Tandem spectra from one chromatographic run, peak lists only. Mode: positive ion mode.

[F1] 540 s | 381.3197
strong (>30%): 381.3196 187.1050
medium (5-30%): 186.0968 199.1032
weak (<5%): 188.1053 213.1223 200.1083 366.2934 379.1619 174.0930 172.0768 171.0695 210.0621 201.1231 160.0773 211.1044 256.1770 159.0690 111.0909 123.0584 225.1215 252.0851 237.0895 121.0365 124.0236 201.1002 379.2532 343.1869

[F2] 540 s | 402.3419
strong (>30%): 402.3423 177.0713
medium (5-30%): 137.0364 400.3507 138.0454 191.0853 149.0049 149.0748 256.0872 399.3258 83.0581 99.0202 81.0393 268.2924 400.2379 168.0484 227.1260 341.1581 263.2037 98.0684 203.1114 112.0940 154.1467 197.0595 116.0410 124.0145 95.0529 125.1075

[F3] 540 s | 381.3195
strong (>30%): 381.3189
medium (5-30%): 187.1039 173.0869
weak (<5%): 186.0974 199.1053 379.1711 188.1070 366.2939 379.1983 174.0960 200.1081 379.2379 197.0918 185.0920 179.0848 367.2969 322.1561 341.3314 172.0782 209.0674 171.0708 205.0627 123.0165 195.0807 81.0403 179.0475 239.1444 175.0964

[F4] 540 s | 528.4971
strong (>30%): 510.4872 528.4946 256.2500
medium (5-30%): 511.4901 238.2403 272.2487 526.2997 492.4724 257.2497 81.0408 323.1288
weak (<5%): 97.0352 525.2966 95.0583 135.0972 181.1044 526.4613 83.0545 226.1863 124.0637 97.0707 312.2466 191.0932 123.0180 459.8435 525.2576 164.0338 485.3074

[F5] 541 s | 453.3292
strong (>30%): 453.3285 187.0183
medium (5-30%): 188.0222 451.2975 451.1894 451.2252 451.3489 124.0213
weak (<5%): 125.0388 209.0651 241.0973 221.0977 279.1396 121.0371 265.0947 196.0538 451.3849 147.0990 183.0256 226.0733 123.0910 84.9971 107.0236 325.1435 83.0552 97.0742 252.1115 312.3555

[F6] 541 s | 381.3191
strong (>30%): 381.3196
medium (5-30%): 187.1041 186.0968
weak (<5%): 188.1091 200.1116 366.2917 199.1035 185.0892 379.1658 213.1246 379.2437 172.0789 379.3431 174.0948 367.2984 171.0699 161.0734 175.0941 85.0714 209.0591 173.0881 212.1091 214.1303 237.0947 242.1616 319.1830 137.0338 123.0925

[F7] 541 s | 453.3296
strong (>30%): 453.3298 187.0180
medium (5-30%): 188.0179
weak (<5%): 451.2207 450.3662 451.3377 123.0187 279.1116 451.1760 190.0504 211.0747 247.1168 349.1566 369.2307 222.0696 264.1170 165.1393 281.0973 152.0233 391.1962 118.9859 251.1190 451.2708 451.3068 306.2737

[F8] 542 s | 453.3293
strong (>30%): 453.3299 187.0182
weak (<5%): 188.0226 451.2290 451.1877 450.3524 267.1044 237.0959

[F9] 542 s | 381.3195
strong (>30%): 381.3206 187.1039
medium (5-30%): 186.0955 199.1045 173.0883 247.2299
weak (<5%): 366.2966 163.1272 171.0705 213.1216 209.0600 379.2988 188.1107 195.0793 321.1522 185.0939 379.2083 149.0720 121.0760 172.0753 379.1805 124.0574 309.1209 253.1243 167.1218 309.1796 215.1638 336.3588

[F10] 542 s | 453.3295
strong (>30%): 453.3294 187.0183
medium (5-30%): 188.0198
weak (<5%): 451.2164 451.1751

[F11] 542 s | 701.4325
strong (>30%): 701.4337
medium (5-30%): 699.5390
weak (<5%): 699.4852 175.1280 540.5245 699.6051 522.5180 109.0766 339.2513 357.2814 341.0099 397.2073 415.3137 273.0858 541.5508 124.0592 292.1827 152.0469 412.2947 181.1125 135.0614 333.2128 698.5930 211.0683 584.3602 643.4484 157.0440 255.2022

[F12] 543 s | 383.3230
strong (>30%): 381.3197 383.3248
medium (5-30%): 187.1024 381.1810 186.0961 173.0884 123.0132 185.0882 172.0796 188.1077 247.2285 109.0762
weak (<5%): 175.0928 366.2935 199.1045 200.1122 149.1089 161.0763 163.1290 81.0358 93.0399 159.0920 133.0810 137.0342 213.1236 237.0931 97.0695 251.0796

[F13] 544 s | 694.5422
strong (>30%): 414.2948
medium (5-30%): 415.2983 339.2595 694.5411 416.3020 321.2473 201.1464
weak (<5%): 158.0582 161.1105 147.0931 340.2587 81.0390 149.1106 175.1292 334.2277 159.0943 211.1327 121.0746 676.5732 238.1287 264.1472

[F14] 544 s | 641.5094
strong (>30%): 294.2319 237.2055 623.5007 641.5125 145.0383
medium (5-30%): 266.2326 399.2817 312.2433 106.0228 603.4382 381.2665 295.2346 624.4980 344.2146 330.2529 639.5717 238.2092 536.4705 97.0733 219.1937 639.4882 308.2439 313.2547 267.2362 382.2691 149.1093 331.2532 135.0930

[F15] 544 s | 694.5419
strong (>30%): 414.2950
medium (5-30%): 415.2985 339.2580 694.5449 321.2472 416.3011 201.1467
weak (<5%): 215.1631 158.0616 161.1117 76.0081 149.1098 175.1291 340.2610

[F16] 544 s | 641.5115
strong (>30%): 294.2296 237.2064 145.0379 399.2755 106.0228 641.5104 623.4993
medium (5-30%): 295.2352 312.2416 266.2345 330.2522 381.2668 536.4687 135.0930 163.0513 624.4993 603.4342 344.2159 382.2707 605.4553 238.2111 116.0091 137.1092 400.2816 109.0733 316.2352 537.4659 417.2957

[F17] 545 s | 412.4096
strong (>30%): 412.4082
weak (<5%): 394.3980 145.0811 83.0547 395.3863 95.0554 339.2592 119.0631 410.3759 325.1917 147.0938 161.1119 109.0738 181.0639 340.2530 346.2326 410.3617 237.1005 113.1074 123.0215 410.2319 281.0943 352.2726 337.2344 270.2148 395.3268 323.1551 123.0918

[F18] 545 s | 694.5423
strong (>30%): 414.2938
medium (5-30%): 415.2985 339.2592 694.5437 321.2495
weak (<5%): 416.3017 175.1276 201.1464 158.0598 147.0945 334.2292 340.2626 149.1105 161.1114 159.0955 135.0926 215.1643 76.0084 322.2489

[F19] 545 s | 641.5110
strong (>30%): 294.2321 237.2047 623.4971 641.5062 399.2791 266.2339 312.2432 145.0394
medium (5-30%): 106.0223 381.2630 330.2566 295.2340 624.4997 603.4303 536.4620 358.2720 417.2874 163.0494 111.0894 605.4526 639.4656 382.2736 344.2194 537.4713 604.4537 238.2142 400.2786
weak (<5%): 625.5035

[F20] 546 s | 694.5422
strong (>30%): 414.2946
medium (5-30%): 415.2984 339.2590 694.5404 201.1454
weak (<5%): 321.2490 161.1111 175.1282 158.0597 416.3057 340.2627 147.0930 76.0073 135.0926 149.1115 177.1072 81.0395

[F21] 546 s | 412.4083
strong (>30%): 412.4099
medium (5-30%): 76.0082 395.3825 339.2587
weak (<5%): 95.0585 410.2090 85.0352 159.0964 394.4016 161.1082 205.0672 187.1277 371.1488 201.1528 213.1481 225.0567 211.0709 393.4029 410.4678 194.0726 125.9962 255.1940 90.9913 167.0615 219.1640 354.2756 96.0593 146.0801

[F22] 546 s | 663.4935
strong (>30%): 663.4932
medium (5-30%): 421.2631 576.4591
weak (<5%): 645.4721 660.5253 334.2221 577.4619 403.2519 661.5359 128.0054 422.2636 559.4565 423.2732 627.4368 578.4687 661.4313 357.2814 661.4706 341.1762 602.4919 628.4459 530.4500 646.4893 660.4288

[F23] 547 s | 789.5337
strong (>30%): 789.5360
medium (5-30%): 787.6328
weak (<5%): 687.4930 688.4982 729.5253 730.4996 123.0153 786.5095 421.7566 688.3983 780.6462 685.5839 626.5905 211.0735 689.5079 787.4377 689.5504 137.0877 234.1033 785.5223 177.1011 223.1084 776.5436 411.2556 771.6191 274.9256 480.2481 411.2945

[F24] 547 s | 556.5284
strong (>30%): 556.5274 538.5167
medium (5-30%): 270.2668 539.5217 252.2558 520.5068 536.4997
weak (<5%): 264.2554 271.2713 521.5152 288.2755 81.0386 540.5213 268.2486 240.2516 554.5172 135.0941 253.2555 553.2583 312.2836 537.5050 496.4680 502.4937 123.0910 283.2731 518.4860 294.2657 541.4534

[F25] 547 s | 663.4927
strong (>30%): 663.4912
medium (5-30%): 421.2584 576.4610
weak (<5%): 422.2655 645.4792 334.2258 646.4847 660.5077 661.5749 660.5418 577.4566 558.4379 661.5214 359.2867 149.1109 403.2451 558.4805 128.0083 305.2398 559.4543 85.0009 661.4323 95.0565 123.0156 339.2781 496.4727 167.0207 519.8298

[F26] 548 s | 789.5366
strong (>30%): 789.5341
medium (5-30%): 730.5186 626.5733 787.5759
weak (<5%): 729.5009 315.2184 687.5168 711.4968 787.4910 117.0692 785.5245 608.5594 786.6072 463.2316 786.5414 139.0506 787.3926 431.6727 161.1090 214.9768 331.1414 311.1114 505.3472 786.2176 620.4461 628.5696 675.5104 775.6299

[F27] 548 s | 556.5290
strong (>30%): 556.5285 538.5187
medium (5-30%): 270.2656 539.5197 252.2550 520.5062 540.5232
weak (<5%): 268.2502 240.2534 271.2680 288.2785 521.5087 286.2625 312.2784 537.4905 253.2598 151.1247 81.0389 109.0740 294.2687 95.0566 522.5114

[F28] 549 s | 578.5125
strong (>30%): 578.5115
medium (5-30%): 576.5004 352.2509
weak (<5%): 576.4623 575.4738 561.4913 319.2513 338.2177 575.5309 575.2777 196.0465 291.1052 334.2570 576.5467 401.2029 294.1070 245.0436 131.0607 159.0933 311.1525 250.2406 279.1704 541.4120 289.2411 560.4805 575.4186 529.4548 97.0708

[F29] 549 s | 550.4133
strong (>30%): 550.4164
medium (5-30%): 131.0602 458.3557 107.0590 173.1153 298.3332 171.0977 459.3567 197.1176 181.0779 121.0754 145.0789 157.0768 143.0597 169.0812 158.0843 223.1289 183.0966 141.0460 119.0618 93.0413 211.1353 147.0956 159.0980 156.0717 210.1211 133.0770 182.0874

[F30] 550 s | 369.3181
strong (>30%): 369.3190 187.1035
medium (5-30%): 188.1066 199.1068 186.0949
weak (<5%): 174.0958 111.0555 354.2852 367.1568 97.0337 189.1112 253.0844 135.0574 191.0850 123.0127 182.0792 179.0442 367.3094 181.0758 172.0745 175.1321 177.0659 183.0437 333.7405 353.2674 85.9999 172.1084 217.1059

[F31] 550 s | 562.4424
strong (>30%): 562.4435
medium (5-30%): 559.4664 560.4878 449.3596 221.1075
weak (<5%): 431.3475 543.4797 560.4471 181.1081 149.1150 221.1319 542.5226 209.0596 109.0759 377.3333 559.1395 559.5573 130.0512 351.1440 205.1404 365.2490 419.1995 197.1122 309.2666 125.0726 145.0780 173.1116 300.3066

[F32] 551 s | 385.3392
strong (>30%): 385.3409
medium (5-30%): 97.0363 109.0383
weak (<5%): 159.0975 123.0163 367.3230 383.3094 124.0618 383.1926 81.0395 135.0939 239.0806 383.2763 191.1247 177.1082 215.1619 119.0672 213.1464 138.0410 219.1615 149.1123 83.0528 382.3250 83.0209 202.1560 123.0901 137.0793 191.0056

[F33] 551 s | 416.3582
strong (>30%): 416.3591 151.0530
medium (5-30%): 152.0569 150.0454 191.0892 177.0730 414.2994 135.0571 192.0945 205.1047 339.2548 121.0763 124.0609 122.0474
weak (<5%): 123.0572 150.0773 414.3739 143.0638 386.2837 178.0798 319.1379 243.1697 297.1177 124.9948 190.0733 414.2157 145.0766 179.1163

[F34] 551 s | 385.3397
strong (>30%): 385.3403
medium (5-30%): 97.0357 109.0376
weak (<5%): 367.3306 383.3535 83.0201 383.1683 383.2662 383.2960 123.0178 241.1795 231.1612 121.0780 163.1257 203.1241 95.0538 97.0709 137.0314 137.0760 109.0727 315.2523 179.1595 98.0374 189.1441 219.1575 383.2174 123.0556 177.0658

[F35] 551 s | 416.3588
strong (>30%): 416.3583 151.0524
medium (5-30%): 191.0893 177.0720 152.0597 414.2950 205.1034 150.0444
weak (<5%): 123.0553 122.0497 123.0185 414.3707 192.0928 373.2978 201.1146 163.0540 147.0208 95.0544 149.0730 155.0508 163.0870 151.0868 165.0742 388.3160 162.0826 219.1185

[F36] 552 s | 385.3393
strong (>30%): 385.3406
medium (5-30%): 97.0359 109.0380
weak (<5%): 367.3316 83.0179 383.2751 83.0545 109.0726 123.0536 368.3298 123.0173 241.1777 338.3265 383.1663 149.1097 231.1568 137.0367 211.0766 145.0780 110.0390 383.3528 123.0914 133.0782 177.1434 197.0617 193.0682 181.0650 105.0432

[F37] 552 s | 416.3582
strong (>30%): 416.3596 151.0535
medium (5-30%): 150.0455 191.0876 152.0616 177.0710
weak (<5%): 414.3645 135.0565 205.1023 173.0849 176.0653 414.2885 164.0641 163.0891 119.0602 192.0936 123.0529 206.1090 373.3024 165.0699 111.0929 178.0794 122.0470

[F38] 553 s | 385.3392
strong (>30%): 385.3393
medium (5-30%): 97.0364 109.0381
weak (<5%): 367.3275 95.0563 110.0395 241.1770 83.0188 123.0567 124.0578 177.1093 161.1117 109.0751 173.1121 98.0408 133.0772 383.3055 83.0542 255.1982 145.0776 197.0672 227.1642 383.1587 213.1477 207.1934 301.2729 81.0396 219.1601

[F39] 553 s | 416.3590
strong (>30%): 416.3585 151.0533
medium (5-30%): 191.0872 150.0453 152.0574 123.0539
weak (<5%): 177.0707 205.1022 414.3658 135.0584 414.2928 192.0902 138.0435

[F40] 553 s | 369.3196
strong (>30%): 369.3177 187.1045
medium (5-30%): 213.1207
weak (<5%): 186.0988 188.1069 199.1052 354.2942 173.0881 201.1154 171.0748 367.1624 185.0893 367.1954 172.0786 367.2299 200.1131 123.0165 109.0734 159.0695 160.0797 195.0815 237.0587 137.0361 197.0916 285.0021 79.9925 355.0577 183.0419

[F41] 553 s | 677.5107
strong (>30%): 677.5086 675.5012
medium (5-30%): 397.2682 590.4767 675.5842 319.2107
weak (<5%): 257.2112 398.2655 675.3713 409.3328 674.5364 357.2787 591.4687 286.8558 275.1734 634.4512 85.0556 95.0615 123.0136 674.5964 153.1427 659.4813 414.2906 675.4324 309.1211 283.2444 519.4859 354.1953

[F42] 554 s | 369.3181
strong (>30%): 369.3192
medium (5-30%): 187.1042 188.1078
weak (<5%): 186.0972 200.1136 199.1052 367.1624 172.0787 213.1217 173.0850 354.2978 174.0933 185.0881 123.0222 237.0956 197.0918 183.0449 255.1061 279.1519 159.0708 227.1401 161.0802 183.0831 214.1248 201.1171 177.0715

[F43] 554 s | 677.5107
strong (>30%): 677.5099 675.5016
medium (5-30%): 435.2752 321.2318 397.2699 357.2701
weak (<5%): 590.4742 398.2667 675.4364 674.5886 674.4703 123.0177 84.0509 674.6533 675.3558 660.5034 261.1378 391.2396 255.1357 341.8720 572.4604 645.5818 157.0813 293.1985 674.5378 200.0858 659.5009 293.0791

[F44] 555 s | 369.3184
strong (>30%): 369.3185
medium (5-30%): 187.1044 186.0951
weak (<5%): 199.1048 188.1075 354.2961 213.1219 200.1112 172.0786 173.0856 174.0958 367.1634 159.0698 123.0157 295.1393 195.0801 367.1979

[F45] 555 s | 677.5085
strong (>30%): 677.5096
medium (5-30%): 675.5080 590.4742 674.5593
weak (<5%): 435.2771 397.2780 659.4990 414.2942 357.2684 126.0952 674.4612 674.3353 157.0795 591.4727 674.9414 397.2487 410.2437 239.1515 436.2807 134.0806 564.4930 275.1244 438.2809 615.4655 515.2557 661.4535 259.2346 659.5386

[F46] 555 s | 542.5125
strong (>30%): 524.5015 542.5125 525.5047
medium (5-30%): 270.2662 252.2548 272.2454 506.4893 240.2532 271.2698 526.5093
weak (<5%): 253.2574 507.4947 288.2803 273.2493 95.0580

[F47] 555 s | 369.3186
strong (>30%): 369.3186 187.1036
medium (5-30%): 186.0958 188.1080
weak (<5%): 172.0781 199.1047 354.2905 200.1122 213.1225 173.0876 185.0869 367.1663 171.0709 189.1079 201.1203 367.2036 174.0966 146.0670 355.2989

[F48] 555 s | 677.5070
strong (>30%): 677.5090
medium (5-30%): 435.2780 675.5267 590.4750
weak (<5%): 674.5431 591.4789 659.4966 357.2729 675.4457 436.2785 123.0173 410.2205 128.0080 348.2411 349.2417 122.0020 572.4659 321.2440 592.4872 99.0530 673.5287 223.0740 151.1269 418.2757 108.0597 675.1917 373.2601 365.1898

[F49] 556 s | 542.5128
strong (>30%): 524.5018 542.5126 525.5049
medium (5-30%): 270.2663 252.2538 272.2466 526.5065 506.4927 240.2536 253.2590
weak (<5%): 271.2700 507.4931 95.0569 81.0393 109.0739

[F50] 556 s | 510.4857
strong (>30%): 492.4734
medium (5-30%): 493.4783 494.4904 475.4416 510.4810 457.4348 95.0555 109.0738
weak (<5%): 123.0937 270.2669 81.0398 135.0938 495.4944 97.0724 268.2517 137.1075 166.1396 237.2085 471.3371 84.9983 83.0574 149.1161 197.0635 85.0692

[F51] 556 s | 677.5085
strong (>30%): 677.5087
medium (5-30%): 590.4738
weak (<5%): 357.2710 435.2720 436.2740 675.4996 591.4808 572.4658 128.0082 349.2513 674.5782 675.5889 675.3574 675.3819 348.2360 674.4330 675.4319 397.2663 659.5034 660.5023 123.9100 163.0490 355.2592 91.0268 255.0634 135.0957 478.3189 544.4667

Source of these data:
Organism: Homo sapiens
Instrument: maXis
Treatment: storage in 95% ethanol
Material: feces on swab
Data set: 20200205 FecalKit LCMS Evaluation
Accession: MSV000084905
